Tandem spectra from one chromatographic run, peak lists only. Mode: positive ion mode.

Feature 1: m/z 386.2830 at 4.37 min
mz, rel. int.
96.045, 16
133.079, 20
161.103, 11
166.156, 13
182.057, 11
212.019, 14
214.012, 12
234.087, 10
241.107, 12
256.882, 10
259.192, 13
272.901, 12
291.104, 11
301.918, 18
303.877, 11
310.914, 22
314.845, 16
316.864, 15
325.889, 10
327.881, 25
329.875, 16
332.869, 23
333.337, 14
334.868, 18
340.286, 23
347.652, 13
350.853, 16
354.673, 12
356.656, 12
359.192, 11
368.006, 12
368.892, 30
370.883, 40
376.235, 16
384.157, 11
386.285, 100

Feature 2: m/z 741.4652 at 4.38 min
mz, rel. int.
180.080, 9
192.083, 9
249.158, 5
331.116, 6
372.956, 6
396.129, 8
405.262, 8
416.139, 6
419.955, 8
420.345, 8
445.131, 6
453.397, 8
467.743, 11
471.300, 7
515.847, 5
521.716, 8
529.285, 9
562.263, 9
570.989, 6
593.277, 9
600.092, 10
606.187, 6
623.180, 9
643.155, 6
644.750, 5
647.052, 7
664.007, 8
668.658, 6
686.739, 6
689.721, 8
691.357, 7
708.752, 6
718.163, 7
724.501, 8
739.260, 7
741.463, 100

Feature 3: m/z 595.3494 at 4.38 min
mz, rel. int.
123.088, 24
131.073, 22
167.074, 20
177.109, 15
201.095, 15
233.133, 14
235.155, 19
276.885, 19
281.155, 16
283.180, 19
283.897, 16
285.119, 17
287.108, 23
292.109, 16
305.193, 17
411.238, 16
439.034, 18
453.143, 17
459.801, 21
466.207, 23
472.311, 18
488.829, 19
498.829, 15
517.129, 21
520.274, 21
536.272, 15
539.108, 16
556.474, 17
568.762, 17
574.074, 22
584.798, 15
589.132, 22
592.334, 30
593.359, 15
593.401, 23
595.344, 100

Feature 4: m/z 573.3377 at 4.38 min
mz, rel. int.
177.110, 25
192.066, 23
206.137, 34
209.154, 25
219.046, 25
226.897, 25
271.918, 27
283.900, 28
293.971, 26
297.113, 31
310.915, 33
313.808, 34
324.223, 25
324.341, 23
371.299, 29
377.135, 26
395.488, 43
397.105, 32
397.907, 27
402.373, 28
405.296, 23
413.328, 23
414.834, 35
415.800, 28
416.175, 23
440.812, 29
441.144, 25
467.846, 30
482.246, 35
514.382, 24
549.887, 31
551.314, 24
551.611, 33
570.318, 33
570.821, 53
573.334, 100

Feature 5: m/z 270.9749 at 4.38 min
mz, rel. int.
91.056, 14
133.066, 13
180.917, 15
189.027, 24
196.098, 18
198.929, 14
201.128, 14
202.101, 19
205.128, 20
210.076, 12
215.885, 21
216.946, 45
217.046, 3
223.919, 14
223.940, 20
225.997, 17
230.927, 17
232.926, 14
234.951, 100
235.953, 17
243.054, 10
249.045, 11
251.960, 4
252.967, 55
253.015, 20
253.159, 13
253.989, 22
264.086, 23
264.918, 16
269.131, 18

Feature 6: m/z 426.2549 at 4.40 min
mz, rel. int.
103.074, 93
112.077, 53
267.180, 25
273.853, 39
285.167, 32
291.008, 27
308.947, 51
312.837, 43
328.373, 44
335.824, 45
338.891, 46
343.282, 16
347.016, 16
350.888, 48
356.323, 20
368.873, 33
372.994, 26
374.845, 11
378.844, 27
387.850, 13
400.177, 23
401.035, 12
403.841, 37
405.995, 34
406.858, 40
426.260, 100

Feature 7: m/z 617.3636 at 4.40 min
mz, rel. int.
103.077, 16
104.080, 17
117.052, 15
133.088, 14
134.089, 19
148.100, 12
195.012, 14
219.139, 13
232.136, 22
250.153, 16
272.897, 20
307.171, 12
327.209, 19
337.160, 19
358.915, 19
392.827, 18
428.846, 12
461.326, 17
477.266, 14
501.751, 18
507.482, 12
518.790, 13
530.533, 15
535.361, 13
536.255, 14
545.983, 12
548.809, 15
552.775, 12
553.000, 17
570.832, 14
572.792, 12
576.267, 17
605.701, 18
614.875, 13
615.330, 12
617.362, 100

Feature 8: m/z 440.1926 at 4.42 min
mz, rel. int.
89.066, 11
103.080, 22
133.103, 10
161.138, 10
173.098, 15
189.006, 10
191.105, 10
232.995, 18
235.012, 11
239.010, 12
255.155, 14
257.081, 17
259.019, 12
267.217, 10
275.001, 10
284.154, 11
292.117, 11
293.019, 16
293.161, 13
295.025, 10
299.145, 10
305.021, 11
329.023, 15
350.308, 10
378.175, 10
384.167, 10
398.872, 10
407.333, 18
409.037, 15
420.736, 10
422.175, 11
426.887, 11
431.182, 32
431.687, 21
435.334, 13
440.191, 100

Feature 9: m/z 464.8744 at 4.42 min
mz, rel. int.
107.052, 24
189.047, 25
218.084, 21
221.039, 21
251.123, 21
259.088, 21
281.119, 27
281.888, 30
304.329, 22
315.893, 21
323.847, 37
332.867, 64
338.904, 30
349.190, 22
349.968, 36
350.866, 52
360.866, 27
361.873, 23
368.883, 21
373.317, 27
374.817, 34
376.820, 25
392.824, 40
410.832, 23
414.876, 27
421.007, 25
428.854, 75
446.862, 75
448.854, 23
454.717, 34
456.744, 36
457.811, 21
461.908, 23
463.064, 22
463.254, 65
464.870, 100

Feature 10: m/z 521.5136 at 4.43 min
mz, rel. int.
182.957, 20
195.111, 21
222.165, 19
244.904, 18
250.920, 18
262.916, 16
313.885, 22
319.932, 15
322.346, 17
324.215, 21
330.026, 24
342.921, 46
346.326, 15
382.280, 16
391.166, 15
408.364, 15
409.322, 16
417.864, 22
419.769, 17
432.519, 18
442.480, 23
449.813, 19
451.479, 17
452.434, 17
456.825, 17
457.232, 15
473.467, 18
475.952, 16
491.804, 15
493.819, 20
498.496, 43
499.001, 24
507.495, 100
509.015, 15
519.030, 16
519.319, 24

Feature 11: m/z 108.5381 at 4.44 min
mz, rel. int.
81.523, 13
88.023, 16
90.527, 51
97.028, 28
98.513, 37
99.534, 100
108.538, 13

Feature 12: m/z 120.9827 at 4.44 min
mz, rel. int.
79.018, 10
84.962, 100
85.965, 7
88.022, 12
91.094, 3
97.014, 4
97.032, 21
102.014, 10
102.970, 86
104.008, 5
108.939, 7
120.982, 61

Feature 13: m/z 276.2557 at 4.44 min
mz, rel. int.
167.116, 40
168.824, 8
212.921, 39
214.212, 23
220.924, 9
227.010, 33
228.233, 32
230.926, 31
231.045, 29
234.890, 31
235.063, 30
252.964, 34
252.988, 40
258.923, 27
266.950, 100
267.084, 6

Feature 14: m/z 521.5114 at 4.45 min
mz, rel. int.
213.067, 15
235.093, 15
246.910, 14
304.872, 14
322.897, 20
341.929, 18
344.334, 20
349.363, 23
350.404, 19
354.855, 14
361.949, 14
385.843, 16
388.812, 20
392.225, 21
393.801, 23
424.221, 13
429.334, 17
446.106, 18
450.150, 20
456.925, 14
461.287, 16
466.862, 15
475.932, 13
483.258, 15
485.924, 15
498.488, 43
498.604, 14
499.452, 19
507.501, 100
507.549, 15
508.005, 83
509.990, 26
510.519, 13
516.508, 26
516.940, 20
519.297, 34

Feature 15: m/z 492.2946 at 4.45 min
mz, rel. int.
87.045, 9
103.078, 24
104.076, 12
149.111, 8
158.092, 11
184.072, 9
189.046, 10
191.131, 8
241.079, 9
265.142, 12
284.901, 10
286.154, 8
290.118, 9
291.106, 7
302.816, 8
332.365, 12
338.121, 8
349.196, 7
359.888, 9
368.873, 11
378.838, 8
398.866, 13
406.367, 8
410.193, 8
420.831, 9
445.331, 10
449.791, 12
466.954, 9
477.133, 9
477.262, 8
489.298, 7
489.812, 9
490.293, 10
490.336, 9
492.289, 100

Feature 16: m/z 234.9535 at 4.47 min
mz, rel. int.
151.025, 24
193.943, 16
198.936, 33
204.962, 12
209.946, 15
214.918, 3
216.934, 10
234.957, 100

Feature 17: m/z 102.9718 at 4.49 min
mz, rel. int.
84.960, 100
84.993, 15
88.022, 17
97.028, 20
102.970, 25

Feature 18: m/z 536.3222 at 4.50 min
mz, rel. int.
91.076, 6
103.073, 12
147.099, 9
179.108, 8
184.091, 6
219.136, 5
262.919, 10
271.917, 5
317.089, 7
325.862, 6
359.408, 6
377.206, 6
387.192, 5
399.064, 5
399.102, 5
407.229, 6
429.345, 6
450.951, 5
468.068, 9
469.149, 5
476.295, 5
484.390, 5
485.448, 6
489.810, 6
495.267, 6
506.817, 6
511.965, 5
521.148, 5
523.163, 6
527.024, 8
533.302, 9
533.333, 12
533.378, 6
533.849, 5
534.333, 11
536.317, 100

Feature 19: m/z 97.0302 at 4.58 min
mz, rel. int.
78.998, 28
97.033, 100

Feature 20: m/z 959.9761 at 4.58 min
mz, rel. int.
177.052, 69
337.174, 100
350.182, 88
394.816, 55
415.060, 49
416.145, 44
472.156, 50
479.196, 43
507.819, 63
510.705, 63
548.053, 49
551.281, 96
555.783, 42
582.178, 42
657.709, 77
666.678, 57
671.055, 66
678.691, 39
709.046, 84
713.975, 44
722.716, 40
752.156, 35
752.974, 54
778.688, 94
823.717, 45
823.925, 88
854.263, 80
869.285, 39
879.832, 53
907.651, 28
933.613, 45
940.492, 44
949.783, 28
956.214, 66
957.344, 58
958.331, 96

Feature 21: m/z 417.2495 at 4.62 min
mz, rel. int.
85.068, 10
88.950, 6
229.147, 7
231.132, 9
249.173, 6
278.093, 6
292.903, 9
300.910, 8
302.899, 7
314.835, 7
316.212, 5
328.054, 7
329.883, 9
331.839, 8
332.361, 7
334.144, 8
341.778, 8
346.217, 6
350.879, 10
351.081, 5
370.363, 10
374.203, 7
377.888, 7
378.378, 10
378.873, 9
379.390, 7
386.893, 9
389.862, 9
391.851, 5
398.883, 6
401.191, 8
405.846, 8
415.139, 7
415.249, 8
415.355, 8
417.249, 100

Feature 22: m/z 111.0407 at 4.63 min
mz, rel. int.
74.978, 17
79.015, 30
87.003, 8
88.022, 80
97.029, 100
99.015, 28
109.042, 23

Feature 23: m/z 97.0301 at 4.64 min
mz, rel. int.
97.009, 100

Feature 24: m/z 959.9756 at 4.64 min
mz, rel. int.
145.028, 56
202.101, 74
212.915, 56
258.986, 66
344.299, 76
365.284, 58
387.151, 85
422.133, 53
425.294, 43
480.301, 68
489.188, 41
511.214, 53
529.194, 32
566.185, 77
569.192, 56
638.205, 100
690.647, 62
715.116, 53
720.234, 35
739.255, 34
761.401, 42
814.309, 47
818.484, 41
826.237, 51
841.631, 59
850.175, 60
855.197, 65
883.923, 68
891.554, 53
916.096, 42
921.795, 46
922.296, 79
922.382, 38
940.884, 34
943.982, 37
957.983, 82

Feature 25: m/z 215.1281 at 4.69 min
mz, rel. int.
105.057, 100
106.079, 13

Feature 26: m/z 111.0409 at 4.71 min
mz, rel. int.
88.024, 100
91.029, 65
97.025, 96
102.042, 11

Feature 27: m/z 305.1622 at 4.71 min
mz, rel. int.
127.111, 4
171.142, 8
171.166, 3
176.069, 3
181.032, 2
189.047, 5
189.083, 3
211.075, 4
219.049, 2
229.055, 1
233.103, 13
242.110, 6
243.096, 3
246.100, 3
248.940, 2
250.937, 3
251.056, 2
263.077, 3
265.080, 1
266.890, 3
274.018, 2
277.909, 3
283.122, 2
286.282, 2
303.148, 2
305.161, 100

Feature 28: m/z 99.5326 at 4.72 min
mz, rel. int.
78.001, 12
79.016, 24
79.935, 2
80.996, 19
83.945, 3
87.005, 12
88.022, 100
91.027, 12
97.013, 12
97.029, 81

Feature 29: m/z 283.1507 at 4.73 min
mz, rel. int.
90.977, 29
115.012, 29
133.084, 28
167.072, 40
171.138, 100
172.148, 38
173.144, 19
189.037, 33
198.082, 32
200.945, 39
207.058, 19
216.885, 35
217.054, 31
217.880, 29
220.095, 46
233.075, 31
233.903, 26
235.094, 24
245.893, 31
247.246, 34
248.952, 29
249.902, 40
251.905, 34
252.229, 25
260.907, 32
263.079, 38
267.149, 35
271.914, 5
273.120, 27
274.074, 24
279.228, 27
281.139, 36

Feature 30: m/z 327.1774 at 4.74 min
mz, rel. int.
127.113, 7
171.137, 24
172.143, 4
176.069, 3
183.081, 6
187.030, 4
189.074, 8
191.073, 7
194.916, 4
198.087, 6
205.095, 5
211.090, 5
220.096, 5
233.196, 3
233.293, 3
239.058, 4
242.110, 4
254.874, 4
255.117, 4
263.082, 13
264.125, 14
270.908, 5
272.889, 11
283.143, 6
289.101, 8
290.885, 3
291.884, 4
296.133, 4
305.665, 4
307.103, 9
308.109, 4
308.904, 3
309.910, 5
311.108, 4
315.101, 4
327.176, 100

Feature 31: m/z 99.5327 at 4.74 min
mz, rel. int.
79.016, 11
88.025, 100
89.024, 8
97.005, 14
97.029, 52
98.028, 17

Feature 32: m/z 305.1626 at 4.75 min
mz, rel. int.
167.065, 4
171.135, 6
172.137, 2
189.050, 2
189.075, 4
189.222, 1
198.089, 3
207.058, 3
207.883, 3
217.116, 3
219.055, 4
221.094, 3
233.054, 2
233.105, 2
234.106, 3
237.016, 2
245.078, 2
251.082, 9
251.118, 2
262.063, 1
262.090, 3
263.081, 2
263.109, 2
264.080, 1
266.961, 2
268.936, 1
269.925, 1
273.109, 2
283.916, 2
286.935, 5
297.895, 5
303.114, 2
303.176, 2
305.159, 100

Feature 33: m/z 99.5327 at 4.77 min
mz, rel. int.
79.020, 51
82.894, 7
88.024, 100
97.008, 10
97.029, 32

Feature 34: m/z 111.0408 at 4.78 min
mz, rel. int.
88.024, 100
92.941, 34
97.030, 64

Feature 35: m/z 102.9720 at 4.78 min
mz, rel. int.
84.962, 100
88.024, 50
97.031, 39
100.033, 21

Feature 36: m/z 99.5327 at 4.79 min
mz, rel. int.
79.019, 63
80.992, 6
88.025, 100
96.008, 11
97.028, 29

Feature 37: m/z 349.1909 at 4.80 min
mz, rel. int.
167.063, 7
169.023, 4
171.139, 7
176.074, 6
181.014, 7
189.041, 8
193.045, 4
198.090, 6
211.091, 9
212.091, 3
215.881, 5
219.055, 7
233.106, 22
234.040, 3
251.084, 6
260.858, 3
260.999, 5
263.075, 13
263.890, 4
264.083, 3
281.089, 3
286.135, 8
289.107, 4
293.920, 4
299.883, 4
306.171, 3
307.124, 4
311.869, 5
312.931, 3
320.881, 7
327.169, 3
328.381, 3
333.117, 5
333.143, 8
334.884, 4
349.188, 100

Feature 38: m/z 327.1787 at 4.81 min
mz, rel. int.
167.061, 14
171.139, 7
189.925, 3
191.128, 11
199.084, 5
211.090, 11
213.877, 10
214.928, 10
219.059, 10
229.074, 14
233.073, 7
235.072, 8
241.897, 12
251.087, 9
254.886, 11
256.911, 9
258.852, 13
261.873, 8
262.908, 11
272.886, 6
275.108, 7
277.094, 7
290.904, 17
293.120, 6
305.128, 8
305.151, 4
308.878, 9
308.908, 15
309.914, 7
310.188, 11
315.915, 5
316.236, 9
325.202, 14
325.277, 9
327.175, 100

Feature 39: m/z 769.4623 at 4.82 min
mz, rel. int.
149.134, 1
158.959, 1
252.942, 1
270.165, 1
371.222, 1
384.807, 1
385.109, 1
396.303, 1
397.138, 1
405.190, 1
411.800, 1
447.843, 1
462.956, 1
467.252, 1
488.236, 1
506.820, 1
553.286, 1
568.624, 1
625.335, 1
655.768, 1
656.790, 1
657.233, 1
679.205, 1
681.729, 1
698.379, 1
698.754, 1
723.131, 1
725.192, 1
765.870, 1
766.422, 1
769.455, 100

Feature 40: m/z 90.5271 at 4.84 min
mz, rel. int.
79.017, 20
80.569, 18
88.023, 100
90.525, 71

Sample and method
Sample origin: Homo sapiens
Acquired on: maXis
Study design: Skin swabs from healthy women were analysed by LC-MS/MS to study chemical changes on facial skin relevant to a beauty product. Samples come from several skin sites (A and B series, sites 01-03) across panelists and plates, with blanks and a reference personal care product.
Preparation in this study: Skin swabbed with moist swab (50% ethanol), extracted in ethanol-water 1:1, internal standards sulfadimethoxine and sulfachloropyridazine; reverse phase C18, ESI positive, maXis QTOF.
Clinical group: healthy
Method: C18 reverse phase, ESI positive, maXis
Material: facial skin swab
Extract: ethanol-water 1:1
Study: Shiseido skin samples
Accession: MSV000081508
